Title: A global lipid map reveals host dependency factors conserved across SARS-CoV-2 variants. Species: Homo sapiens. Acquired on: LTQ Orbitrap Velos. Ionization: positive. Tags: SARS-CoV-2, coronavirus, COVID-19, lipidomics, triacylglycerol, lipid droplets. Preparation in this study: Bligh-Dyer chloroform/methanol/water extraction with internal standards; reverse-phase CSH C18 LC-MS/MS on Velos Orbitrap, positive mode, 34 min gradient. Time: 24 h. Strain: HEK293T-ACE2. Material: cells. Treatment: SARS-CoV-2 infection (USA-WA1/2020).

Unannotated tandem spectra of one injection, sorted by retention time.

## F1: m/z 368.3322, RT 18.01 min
{367.3208, 181}  {367.3669, 8}  {368.2451, 39}  {368.3326, 999}  {368.3878, 90}
{368.4243, 25}

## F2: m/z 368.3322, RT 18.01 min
{137.0851, 103}  {238.1718, 121}  {254.2539, 77}  {280.1327, 123}  {285.2460, 70}
{294.2749, 133}  {308.2433, 183}  {310.2373, 64}  {311.3660, 65}  {322.2647, 66}
{327.2064, 71}  {332.2508, 182}  {350.2266, 999}  {351.1853, 109}

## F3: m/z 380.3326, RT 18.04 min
{379.3205, 157}  {380.2439, 33}  {380.3327, 999}  {380.3695, 11}  {380.3806, 11}
{380.4034, 6}  {380.4262, 8}

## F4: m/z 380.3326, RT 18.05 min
{162.0880, 45}  {194.0952, 68}  {254.2787, 103}  {282.2153, 52}  {292.2619, 63}
{320.2109, 195}  {322.3797, 82}  {323.1975, 52}  {336.4084, 50}  {338.3903, 61}
{344.3054, 104}  {348.2051, 67}  {362.2563, 999}  {363.4188, 273}

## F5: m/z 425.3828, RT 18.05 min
{111.0827, 87}  {123.1262, 91}  {125.0349, 95}  {165.0630, 61}  {259.2487, 57}
{287.2633, 63}  {301.1882, 76}  {343.3783, 65}  {365.2860, 60}  {369.1897, 112}
{375.4533, 173}  {379.3704, 66}  {407.2980, 999}  {408.3232, 79}

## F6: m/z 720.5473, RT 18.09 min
{184.0227, 999}  {185.0187, 226}  {186.0153, 79}  {336.2557, 87}  {385.2453, 38}
{596.5192, 27}  {657.6838, 21}  {701.6361, 54}  {702.5648, 141}  {703.6174, 23}

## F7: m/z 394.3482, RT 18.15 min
{123.1507, 72}  {185.1145, 72}  {254.2269, 68}  {294.3102, 72}  {311.3133, 84}
{312.2991, 95}  {323.3512, 71}  {324.3848, 81}  {334.2404, 203}  {348.4286, 75}
{358.2901, 125}  {375.6554, 128}  {376.3913, 999}  {377.4025, 233}

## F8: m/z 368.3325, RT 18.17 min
{367.2338, 6}  {367.3214, 161}  {367.3582, 48}  {368.2452, 43}  {368.3323, 999}
{368.3691, 19}  {368.3893, 10}  {368.4170, 23}

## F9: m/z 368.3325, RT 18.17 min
{151.1199, 53}  {181.1151, 50}  {238.1689, 102}  {252.2746, 55}  {286.3124, 73}
{308.1759, 135}  {310.2081, 52}  {322.3941, 59}  {332.2634, 92}  {333.3203, 41}
{336.3316, 47}  {350.2130, 999}  {351.4210, 150}  {368.3307, 577}

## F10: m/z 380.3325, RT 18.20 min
{379.3207, 125}  {380.2462, 30}  {380.3326, 999}  {380.4172, 6}

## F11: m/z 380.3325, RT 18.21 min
{123.1335, 112}  {178.1489, 50}  {196.1458, 50}  {213.2250, 70}  {254.2078, 50}
{268.2264, 69}  {281.1927, 65}  {306.3657, 51}  {320.2195, 123}  {322.3486, 105}
{334.3914, 120}  {338.2939, 82}  {362.2364, 999}  {363.3601, 177}

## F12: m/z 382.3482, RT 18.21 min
{381.2471, 5}  {381.3364, 316}  {382.2582, 74}  {382.3127, 9}  {382.3483, 999}
{382.4352, 7}

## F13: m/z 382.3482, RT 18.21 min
{193.1743, 52}  {194.2393, 39}  {252.1817, 54}  {307.2530, 37}  {312.3117, 47}
{315.3417, 45}  {316.3127, 58}  {322.2533, 163}  {324.2913, 38}  {336.3523, 48}
{346.3384, 87}  {364.3188, 999}  {365.3407, 310}  {382.3524, 599}

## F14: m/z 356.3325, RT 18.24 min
{286.0118, 5}  {338.3429, 5}  {356.3272, 999}

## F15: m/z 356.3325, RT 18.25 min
{121.1298, 75}  {254.2661, 80}  {268.1136, 198}  {294.2455, 96}  {296.0402, 175}
{297.0437, 78}  {298.2202, 71}  {299.2574, 80}  {310.1748, 111}  {314.2275, 103}
{320.3071, 176}  {324.3112, 79}  {338.2778, 999}  {339.2370, 317}

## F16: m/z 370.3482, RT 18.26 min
{369.3363, 317}  {369.4214, 10}  {370.2577, 110}  {370.3481, 999}  {370.3876, 17}
{370.4166, 16}  {370.4308, 15}

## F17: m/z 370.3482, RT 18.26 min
{159.1160, 85}  {161.1272, 79}  {178.1318, 84}  {220.2449, 84}  {222.2294, 89}
{227.1441, 215}  {240.1837, 88}  {310.1856, 124}  {312.3080, 108}  {325.1794, 89}
{328.1700, 101}  {343.2148, 81}  {352.2263, 999}  {353.1952, 268}

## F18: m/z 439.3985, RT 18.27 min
{97.1329, 70}  {111.0965, 94}  {123.0579, 79}  {125.0971, 76}  {241.2089, 59}
{295.2502, 59}  {313.3138, 59}  {357.3662, 140}  {379.3931, 60}  {383.1101, 129}
{403.2389, 95}  {420.7095, 128}  {421.4214, 999}  {422.3964, 57}

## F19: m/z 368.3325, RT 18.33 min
{284.2964, 16}  {285.2995, 54}  {286.3033, 7}  {368.3330, 999}

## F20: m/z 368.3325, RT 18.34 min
{137.1679, 42}  {204.1472, 36}  {214.2549, 35}  {227.2040, 32}  {236.2207, 47}
{238.1935, 88}  {265.3049, 36}  {280.3090, 42}  {284.3369, 225}  {285.3303, 999}
{308.1891, 103}  {332.3053, 38}  {350.2148, 550}  {351.2628, 111}

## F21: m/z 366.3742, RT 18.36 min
{284.2961, 253}  {366.3746, 999}

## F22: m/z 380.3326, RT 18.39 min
{379.3205, 114}  {380.2445, 37}  {380.3326, 999}  {380.3825, 8}  {380.4028, 7}

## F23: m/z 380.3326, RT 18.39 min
{97.1028, 45}  {138.9973, 47}  {166.2006, 47}  {213.1196, 46}  {253.2484, 50}
{254.2444, 111}  {298.3422, 111}  {320.2673, 124}  {321.8523, 54}  {334.2974, 48}
{338.3734, 77}  {344.3705, 139}  {362.2232, 999}  {363.3174, 175}

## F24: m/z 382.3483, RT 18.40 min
{193.1387, 38}  {195.1670, 38}  {199.2234, 48}  {252.1260, 45}  {284.3051, 56}
{300.0972, 136}  {322.1890, 108}  {327.1495, 85}  {336.2863, 60}  {337.2604, 58}
{346.3193, 75}  {352.1321, 38}  {364.2046, 999}  {365.2525, 278}

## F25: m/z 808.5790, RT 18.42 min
{183.9928, 999}  {184.9892, 219}  {185.9900, 93}  {790.7062, 51}

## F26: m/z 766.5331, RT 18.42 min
{146.9824, 132}  {184.0742, 999}  {340.2940, 27}  {561.4898, 52}  {583.4720, 109}
{625.5131, 54}  {707.4661, 24}

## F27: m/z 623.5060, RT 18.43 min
{201.1360, 21}  {265.2628, 21}  {267.2428, 35}  {337.3743, 24}  {339.2847, 999}
{393.2390, 22}  {482.5230, 83}  {511.2290, 30}  {566.7065, 20}  {567.3493, 115}
{605.5195, 107}

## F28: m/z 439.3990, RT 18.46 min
{109.1068, 57}  {111.0956, 81}  {125.1536, 63}  {137.0671, 73}  {273.2706, 48}
{295.2113, 45}  {357.4348, 100}  {379.3404, 61}  {383.2628, 169}  {393.3869, 46}
{403.2816, 38}  {420.2649, 44}  {421.3996, 999}  {422.3606, 54}

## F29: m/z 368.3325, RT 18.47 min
{367.3206, 145}  {367.3781, 17}  {368.2464, 45}  {368.2999, 14}  {368.3327, 999}
{368.3879, 10}  {368.4160, 22}

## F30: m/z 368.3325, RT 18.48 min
{137.0918, 52}  {194.1260, 53}  {238.1695, 72}  {265.9875, 54}  {308.1452, 121}
{310.3250, 75}  {311.2060, 120}  {322.3517, 80}  {326.1898, 77}  {332.2336, 163}
{333.3829, 115}  {350.1526, 999}  {351.3077, 133}  {359.1019, 54}
